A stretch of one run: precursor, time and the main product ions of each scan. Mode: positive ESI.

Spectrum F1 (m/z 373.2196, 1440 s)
373.2188   100
306.7264   6
217.2151   24
215.0924   6
213.0493   6
187.8004   6
153.1745   6
151.1991   7
97.9035   6
54.9996   6

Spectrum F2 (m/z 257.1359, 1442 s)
257.1363   100
243.9871   5
217.2294   14
217.2187   9
141.9998   5
128.0233   6
94.9284   5

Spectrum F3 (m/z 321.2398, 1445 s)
321.2403   100
241.9916   6
216.8398   27
200.1861   6
186.8886   5
170.1403   6
155.9254   7
70.9559   5
63.8927   5

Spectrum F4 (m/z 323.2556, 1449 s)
323.2541   100
261.3252   19
68.8903   16
60.0656   18
54.0195   15

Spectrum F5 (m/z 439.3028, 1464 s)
439.3036   100
379.2809   22
358.0912   6
294.2571   7
262.0050   6
195.1824   6
88.0091   5
80.9491   6

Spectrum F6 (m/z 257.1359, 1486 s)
257.1361   100
239.1794   14
213.1638   7
202.8965   5
95.0854   7

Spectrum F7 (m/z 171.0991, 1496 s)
171.0993   100
168.8526   6
154.0864   13
153.1024   8
135.0807   6
117.1136   5
115.9966   5
111.1168   5
111.0806   8
97.1118   5
93.0700   7
89.0709   15
83.0855   9
72.0443   5
69.0700   9

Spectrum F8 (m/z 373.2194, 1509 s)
373.2193   100
357.0664   7
335.2568   7
287.0060   5
218.8378   6
218.8261   7
193.9814   3
172.9340   4
160.8063   3
91.0574   12

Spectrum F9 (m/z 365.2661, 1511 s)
365.2663   100
304.1569   7
158.9470   7
149.0712   7
100.0572   6

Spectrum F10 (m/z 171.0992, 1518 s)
171.0993   100
165.2052   6
162.8566   7
154.0864   13
153.1273   5
153.1024   10
153.0912   9
138.8792   8
125.0964   9
119.1041   6
111.0805   11
107.0857   6
93.0701   6
83.0856   13
71.0469   5
69.0699   10
50.0636   5

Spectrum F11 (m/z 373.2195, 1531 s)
373.2195   100
318.0766   4
218.1497   12
170.0043   5
92.9114   4

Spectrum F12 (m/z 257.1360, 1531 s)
257.1363   100
74.0864   6
55.9387   6

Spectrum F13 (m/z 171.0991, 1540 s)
171.0992   100
154.0863   7
153.1277   9
126.0095   5
111.0805   6
101.8885   5
98.1097   4
89.0710   6
83.0856   10
74.8948   4
64.9307   5
60.0324   5
55.0545   5

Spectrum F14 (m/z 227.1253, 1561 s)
227.1257   100
221.0114   10
185.7994   5
154.0119   5
103.8692   5
94.9864   5
77.0836   5

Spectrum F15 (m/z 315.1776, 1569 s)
315.1781   100
235.2051   7
233.9464   4
224.9321   4
217.1954   8
204.9313   4
194.0715   3
192.1272   4
161.1317   4
151.1125   4
149.9644   5
147.1171   5
123.1171   5
97.1012   6
95.0856   8
81.0699   5

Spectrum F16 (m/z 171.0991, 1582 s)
171.0991   100
154.0863   7
153.0912   12
125.1331   8
125.0962   9
111.0807   6
107.0858   8
97.0651   7
93.0702   11
89.0713   8
83.0855   14
69.0701   15
63.0218   5
55.0545   6

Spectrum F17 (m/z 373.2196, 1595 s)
373.2195   100
218.1862   11
188.8541   4
154.9945   3
137.0355   3
128.9577   4
113.9179   5
80.0131   3
78.0688   4

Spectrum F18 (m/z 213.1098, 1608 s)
213.1100   100
153.0910   12
127.1361   10
110.9814   10
81.0699   11
55.9933   9

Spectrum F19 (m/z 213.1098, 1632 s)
213.1100   100
173.9853   9
121.1015   10
83.1060   8
73.0638   8
71.9589   8
69.0472   8

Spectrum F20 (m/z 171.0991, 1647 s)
171.0993   100
168.0138   6
154.0865   9
153.0916   9
125.0960   6
111.0807   6
93.0699   11
89.9197   5
89.0710   7
83.0856   10
72.0444   7
69.0701   8
53.9622   5

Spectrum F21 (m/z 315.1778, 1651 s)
315.1780   100
219.0491   11
218.8317   4
144.0432   4
110.8767   4
67.0916   3
61.0374   3

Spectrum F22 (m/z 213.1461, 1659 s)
213.1463   100
178.1982   4
153.0910   5
120.0966   4

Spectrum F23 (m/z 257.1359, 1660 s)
257.1362   100
204.2180   6
150.0018   6

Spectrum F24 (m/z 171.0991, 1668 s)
171.0992   100
161.8315   6
153.0911   6
129.9011   5
125.0961   7
119.8516   5
111.0807   9
109.1014   6
107.0855   6
83.0856   6
69.0700   6

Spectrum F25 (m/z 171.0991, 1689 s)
171.0993   100
153.1280   6
153.0911   12
125.0959   6
98.8851   8
97.0498   6
93.0698   7
83.0855   12
69.0700   6
62.0039   5

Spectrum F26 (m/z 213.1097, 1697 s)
213.1101   100
195.1383   10
153.0910   12
123.0534   10
66.0090   8

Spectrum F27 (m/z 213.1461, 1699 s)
213.1463   100
183.9091   4
180.0980   5
88.8784   3
66.0076   3

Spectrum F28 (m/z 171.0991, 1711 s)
171.0992   100
166.1675   6
153.0916   7
135.0802   7
125.0963   7
107.0856   6
93.0701   7
89.0710   7
83.0855   10
82.1042   6
69.0700   5
60.0158   5

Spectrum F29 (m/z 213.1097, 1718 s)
213.1099   100
189.8895   8
103.9222   8
78.9799   9

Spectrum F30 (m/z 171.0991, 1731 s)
171.0992   100
153.0911   8
147.0968   5
111.0806   5
83.0855   6
69.0701   6

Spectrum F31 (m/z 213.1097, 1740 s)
213.1099   100
166.0943   8
81.9042   8
71.9453   7

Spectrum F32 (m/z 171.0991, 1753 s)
171.0992   100
157.1894   5
125.0961   6
107.0857   5
83.0855   11
69.0701   4
50.8999   4

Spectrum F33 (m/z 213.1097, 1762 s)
213.1100   100
153.0908   10
138.1522   8
83.0392   6
75.8959   7
75.8934   6
52.0540   7

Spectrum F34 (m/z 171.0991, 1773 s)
171.0992   100
153.1273   7
111.0803   12
111.0445   6
93.0698   9
69.0700   7
61.9192   5

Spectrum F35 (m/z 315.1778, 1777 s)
315.1779   100
216.8021   13
203.0573   4
103.0491   3

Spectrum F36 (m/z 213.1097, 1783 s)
213.1098   100
190.8792   6
181.0133   5
140.0325   7

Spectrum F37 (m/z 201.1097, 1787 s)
201.1103   100
167.8162   5
157.9431   5
127.9448   5
123.1169   17
104.9407   5
95.0855   6
81.0699   7

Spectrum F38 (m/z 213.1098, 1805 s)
213.1102   100
180.1304   9
167.9713   10
150.1202   8
114.9972   8

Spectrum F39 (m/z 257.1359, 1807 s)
257.1362   100
188.2309   6
137.0682   5

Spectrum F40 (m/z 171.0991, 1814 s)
171.0993   100
153.1276   8
153.0911   9
151.9947   6
125.1325   8
125.0960   6
89.0709   10
84.1023   6
83.0857   7

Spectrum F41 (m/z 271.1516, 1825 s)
271.1522   100
220.2179   13
210.1419   8
166.1734   8
135.1167   8
117.0908   9
103.0754   12
81.9390   6
71.0855   8
57.0702   9

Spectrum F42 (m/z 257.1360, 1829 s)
257.1363   100
215.0787   5

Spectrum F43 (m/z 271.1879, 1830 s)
271.1882   100
219.7670   2
91.1043   1
63.0264   1

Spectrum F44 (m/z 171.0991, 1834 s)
171.0992   100
154.0865   8
153.1278   5
153.0913   10
127.8324   6
125.0964   7
111.0806   5
111.0443   4
89.0710   5
69.8998   3
69.0699   6

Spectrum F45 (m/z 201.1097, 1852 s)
201.1103   100
174.9068   5
151.0756   6
141.0912   5
123.1169   16
81.0700   7

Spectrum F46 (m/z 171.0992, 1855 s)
171.0994   100
160.1223   5
154.0861   7
153.0919   9
152.9425   6
139.0588   6
135.1177   6
125.1328   6
125.0380   5
120.8432   6
111.0803   7
85.9073   5
83.0858   10
71.9825   6
69.0699   6
61.0435   6

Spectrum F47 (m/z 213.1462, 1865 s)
213.1463   100
153.0911   5
51.0091   3
50.9982   4

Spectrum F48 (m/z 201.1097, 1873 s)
201.1104   100
187.1321   9
162.8874   5
133.1012   5
123.1172   8
122.0051   5
91.8632   5
66.9723   4

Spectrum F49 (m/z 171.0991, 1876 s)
171.0994   100
130.0954   5
126.9151   6
125.0962   12
91.9453   6
89.0711   10
84.0496   5
69.9071   5
69.0701   6

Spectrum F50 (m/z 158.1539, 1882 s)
158.1540   100
102.0915   16

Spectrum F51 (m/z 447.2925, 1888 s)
447.2928   100
354.8903   6
205.0670   5
161.9124   5
158.0722   5
149.0235   13
126.1394   5
86.0018   5

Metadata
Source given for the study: environmental samples
Study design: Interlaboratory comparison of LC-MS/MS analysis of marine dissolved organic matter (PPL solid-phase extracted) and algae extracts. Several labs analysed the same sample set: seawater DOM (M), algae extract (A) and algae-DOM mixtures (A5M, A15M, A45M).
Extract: PPL solid-phase extraction
Material: algae extract 5% in marine DOM
Method: laboratory 24
Title: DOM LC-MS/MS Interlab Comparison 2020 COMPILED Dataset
